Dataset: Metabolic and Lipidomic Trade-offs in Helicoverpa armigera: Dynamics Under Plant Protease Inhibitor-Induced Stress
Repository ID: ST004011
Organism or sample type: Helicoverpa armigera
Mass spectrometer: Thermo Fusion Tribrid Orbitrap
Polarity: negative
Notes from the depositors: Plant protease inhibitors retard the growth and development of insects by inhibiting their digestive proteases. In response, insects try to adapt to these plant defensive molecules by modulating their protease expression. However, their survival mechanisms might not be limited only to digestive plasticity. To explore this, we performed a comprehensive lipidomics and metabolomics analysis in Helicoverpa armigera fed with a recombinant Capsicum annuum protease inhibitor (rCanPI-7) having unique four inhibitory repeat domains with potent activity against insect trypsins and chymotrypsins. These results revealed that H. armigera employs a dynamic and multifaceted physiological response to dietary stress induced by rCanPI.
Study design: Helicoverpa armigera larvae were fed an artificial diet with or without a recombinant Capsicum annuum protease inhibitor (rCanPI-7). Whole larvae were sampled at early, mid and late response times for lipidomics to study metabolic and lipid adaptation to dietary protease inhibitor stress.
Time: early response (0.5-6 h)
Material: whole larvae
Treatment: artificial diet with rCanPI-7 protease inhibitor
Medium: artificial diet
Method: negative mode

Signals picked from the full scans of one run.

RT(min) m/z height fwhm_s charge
1.83 667.4371 1.7e4 9 -
1.83 880.4956 1.2e4 7 -
1.83 467.2888 1.2e4 9 -
1.83 436.2471 1.2e4 9 -
1.86 550.3159 8.3e4 14 1
1.86 462.2634 6.3e4 14 -
1.86 441.2531 5.0e4 14 1
1.86 421.2270 4.9e4 14 1
1.86 830.5318 4.5e4 11 1
1.86 524.2989 4.5e4 18 1
1.86 391.2372 3.1e4 9 -
1.86 1107.4908 2.8e4 19 1
1.86 451.2298 2.4e4 11 -
1.86 876.5368 2.4e4 11 1
1.86 455.1865 2.1e4 9 -
1.86 578.2270 1.9e4 34 1
1.86 270.2077 1.8e4 16 -
1.86 356.2582 1.8e4 11 -
1.86 415.3183 1.7e4 9 -
1.86 431.2441 1.6e4 20 -
1.86 515.2447 1.5e4 9 -
1.86 890.5417 1.4e4 35 -
1.86 872.5775 1.2e4 7 -
1.86 982.5446 1.1e4 11 -
1.86 393.2342 1.0e4 7 -
1.86 576.2959 9.8e3 21 -
1.89 504.2739 8.6e4 12 1
1.89 483.3331 6.5e4 20 1
1.89 672.2089 4.1e4 28 -
1.89 575.2607 3.0e4 18 1
1.89 532.2221 2.3e4 21 -
1.89 521.2521 2.3e4 14 -
1.89 562.2953 1.7e4 9 -
1.89 493.2573 1.5e4 23 -
1.89 762.1878 1.4e4 30 -
1.89 920.5005 1.4e4 11 -
1.89 500.1842 1.3e4 9 -
1.89 627.2147 1.3e4 23 -
1.89 898.5192 1.2e4 11 1
1.89 852.5131 1.1e4 11 -
1.89 559.2410 1.1e4 23 -
1.89 541.2505 1.1e4 16 -
1.89 1175.4782 1.1e4 19 -
1.89 1028.5493 9.7e3 11 -
1.89 656.2309 9.5e3 21 -
1.92 491.2350 3.8e4 12 -
1.92 694.1998 2.8e4 25 1
1.92 600.2088 2.5e4 28 1
1.92 740.1967 2.3e4 30 1
1.92 433.2810 2.0e4 14 -
1.92 766.2788 1.8e4 23 -
1.92 643.2485 1.8e4 12 -
1.92 808.1838 1.8e4 23 -
1.92 562.2814 1.6e4 14 -
1.92 668.1969 1.4e4 34 -
1.92 485.2794 1.4e4 14 -
1.92 321.2201 1.1e4 16 -
1.92 282.2076 1.0e4 18 -
1.92 519.3190 1.0e4 21 -
1.95 746.2133 4.6e4 25 1
1.95 271.2281 4.6e4 21 1
1.95 402.2415 3.0e4 16 -
1.95 559.2258 2.2e4 23 -
1.95 882.1883 1.1e4 23 -
1.95 876.1714 1.0e4 20 -
1.95 867.2395 9.8e3 23 -
1.98 405.2416 5.9e4 14 1
1.98 393.2761 5.3e4 14 1
1.98 666.0603 5.2e4 18 1
1.98 621.3050 4.2e4 21 1
1.98 814.2008 2.4e4 20 1
1.98 435.2480 1.7e4 14 -
2.01 606.3033 8.5e4 14 1
2.01 391.2855 7.4e4 12 1
2.01 437.2910 7.2e4 12 1
2.01 341.2697 5.6e4 14 1
2.01 378.1504 4.7e4 16 -
2.01 674.2904 2.9e4 14 1
2.01 742.2780 1.7e4 16 -
2.01 264.8368 1.5e4 11 -
2.01 459.2729 1.4e4 7 -
2.01 548.2998 1.3e4 16 -
2.01 361.1673 1.3e4 12 -
2.01 1013.5855 1.3e4 9 -
2.01 906.5358 1.3e4 27 -
2.01 528.2862 1.2e4 12 -
2.01 838.4861 1.1e4 12 -
2.01 262.8398 1.0e4 9 -
2.01 266.8340 9.5e3 12 -
2.04 591.4636 4.3e4 11 1
2.04 395.1534 4.2e4 16 1
2.04 549.2840 2.5e4 14 1
2.04 567.1778 2.2e4 11 1
2.04 515.2895 2.0e4 23 -
2.04 561.1609 1.9e4 11 -
2.04 425.1860 1.7e4 16 -
2.04 613.4454 1.6e4 9 1
2.04 860.4680 1.6e4 16 1
2.04 350.1554 1.3e4 14 -
2.04 627.3004 1.3e4 12 -
2.04 576.3042 1.2e4 11 -
2.04 260.8738 1.1e4 23 -
2.04 447.1768 1.1e4 11 -
2.04 788.5457 1.0e4 9 -
2.07 431.2027 8.9e4 14 1
2.07 394.1454 5.2e4 16 -
2.07 639.2768 4.2e4 12 1
2.07 499.1902 2.7e4 12 1
2.07 341.2332 2.1e4 18 1
2.07 707.2645 2.0e4 12 -
2.07 638.3317 2.0e4 18 1
2.07 424.1560 1.7e4 16 -
2.07 493.1735 1.6e4 11 -
2.07 379.1893 1.5e4 11 -
2.07 635.1655 1.1e4 11 -
2.07 629.1484 1.0e4 14 -
2.07 421.1742 1.0e4 11 -
2.10 440.1508 5.0e4 14 1
2.10 381.2649 1.9e4 14 -
2.10 514.8938 1.8e4 16 -
2.10 379.2102 1.6e4 12 -
2.10 364.2493 1.4e4 11 -
2.10 546.2840 1.3e4 16 -
2.10 589.4475 1.3e4 7 -
2.10 723.3814 1.2e4 9 1
2.10 416.2920 1.2e4 12 -
2.13 393.1718 9.3e4 14 1
2.13 316.9478 5.7e4 16 -
2.13 449.2635 5.0e4 12 -
2.13 384.9353 4.4e4 16 -
2.13 378.9185 3.9e4 14 -
2.13 452.9228 3.4e4 12 -
2.13 248.9605 3.4e4 16 -
2.13 461.1593 3.3e4 11 1
2.13 438.1351 3.0e4 11 -
2.13 517.2510 2.8e4 7 -
2.13 446.9061 2.6e4 14 -
2.13 310.9311 2.5e4 18 -
2.13 406.2350 2.4e4 12 -
2.13 520.9100 2.3e4 12 -
2.13 529.1466 2.2e4 11 -
2.13 501.2239 2.2e4 7 -
2.13 393.1376 2.2e4 11 -
2.13 362.7144 2.0e4 23 -
2.13 394.8909 1.8e4 16 -
2.13 422.1404 1.8e4 14 -
2.13 242.9436 1.6e4 18 -
2.13 582.8810 1.3e4 11 -
2.13 585.2386 1.2e4 7 -
2.13 462.8793 1.1e4 16 -
2.13 536.8847 1.1e4 7 -
2.13 299.2591 1.1e4 39 -
2.13 569.2108 1.0e4 7 -
2.13 374.9066 9.9e3 11 -
2.13 530.8668 9.2e3 16 -
2.16 586.2381 2.7e4 12 1
2.16 588.3316 2.5e4 18 1
2.16 445.2598 2.1e4 23 -
2.16 314.2340 1.9e4 14 -
2.16 507.3251 1.4e4 16 -
2.16 325.1736 1.0e4 7 -
2.16 637.3246 9.3e3 11 -
2.19 608.3216 4.4e4 14 -
2.19 622.2910 4.2e4 9 -
2.19 500.2791 2.9e4 16 1
2.24 814.5628 6.5e4 11 1
2.24 1039.6036 3.5e4 14 1
2.24 536.2995 2.4e4 37 -
2.24 678.3113 2.0e4 32 -
2.24 900.6115 1.4e4 14 -
2.24 1114.6251 1.0e4 14 -
2.24 1090.6245 9.4e3 12 -
2.27 694.2907 6.3e4 37 1
2.27 476.2400 5.0e4 12 1
2.27 560.3748 4.4e4 18 -
2.27 648.2945 4.3e4 34 1
2.27 619.4231 4.0e4 23 1
2.27 479.3762 3.9e4 7 -
2.27 568.3289 3.1e4 7 -
2.27 594.3427 3.0e4 11 -
2.27 565.2897 2.9e4 7 -
2.27 997.5592 2.6e4 16 1
2.27 616.3047 2.5e4 14 -
2.27 845.5222 2.3e4 12 -
2.27 608.3574 2.3e4 14 -
2.27 802.4726 2.3e4 14 1
2.27 578.3114 2.2e4 19 1
2.27 1073.6379 2.1e4 14 1
2.27 599.3232 1.9e4 9 -
2.27 438.2632 1.9e4 18 -
2.27 910.5233 1.7e4 11 -
2.27 901.6142 1.5e4 11 -
2.27 1045.6498 1.4e4 7 -
2.27 1167.6270 1.3e4 9 -
2.30 477.2996 7.8e4 16 -
2.30 1116.6408 7.0e4 14 1
2.30 858.5645 4.0e4 12 1
2.30 473.2094 3.1e4 16 -
2.30 479.3826 2.7e4 18 -
2.30 594.3450 2.0e4 16 -
